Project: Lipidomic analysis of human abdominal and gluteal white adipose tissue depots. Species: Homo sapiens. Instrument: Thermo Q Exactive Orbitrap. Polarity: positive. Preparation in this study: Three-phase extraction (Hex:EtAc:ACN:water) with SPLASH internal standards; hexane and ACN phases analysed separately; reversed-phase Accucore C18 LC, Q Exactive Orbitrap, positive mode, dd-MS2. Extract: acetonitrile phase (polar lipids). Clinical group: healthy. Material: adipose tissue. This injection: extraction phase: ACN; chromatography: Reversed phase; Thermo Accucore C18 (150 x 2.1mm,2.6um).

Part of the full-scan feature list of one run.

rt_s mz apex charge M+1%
687 613.481 2.4e5 - -
687 804.584 2.1e5 1 45
687 369.429 1.3e5 - -
690 866.539 5.4e5 - -
690 786.699 4.8e5 - -
690 688.527 3.1e5 - -
690 786.721 2.9e5 - -
690 781.087 2.8e5 - -
690 550.630 1.9e5 - -
690 906.553 1.6e5 - -
690 577.519 1.6e5 - -
690 838.562 1.2e5 - -
690 637.469 1.1e5 - -
692 944.560 5.3e5 1 54
692 706.575 4.1e5 1 40
692 880.507 3.1e5 1 67
692 1012.542 1.7e5 - -
692 928.533 1.7e5 - -
692 627.536 1.4e5 - -
695 692.522 3.6e5 1 54
695 948.493 2.1e5 - -
695 955.761 1.3e5 - -
695 417.301 1.2e5 - -
695 363.228 9.1e4 - -
698 686.559 2.2e5 - -
698 537.357 1.3e5 - -
698 659.482 8.8e4 - -
700 593.442 1.2e5 - -
700 265.180 7.8e4 - -
703 796.526 3.6e5 1 54
703 591.461 1.7e5 - -
703 526.363 1.1e5 - -
703 253.180 7.8e4 - -
706 352.247 1.5e5 - -
706 550.418 1.2e5 - -
706 439.315 9.5e4 - -
706 474.380 6.3e4 - -
708 844.608 4.4e5 1 58
708 521.383 4.1e5 1 35
708 856.508 3.4e5 - -
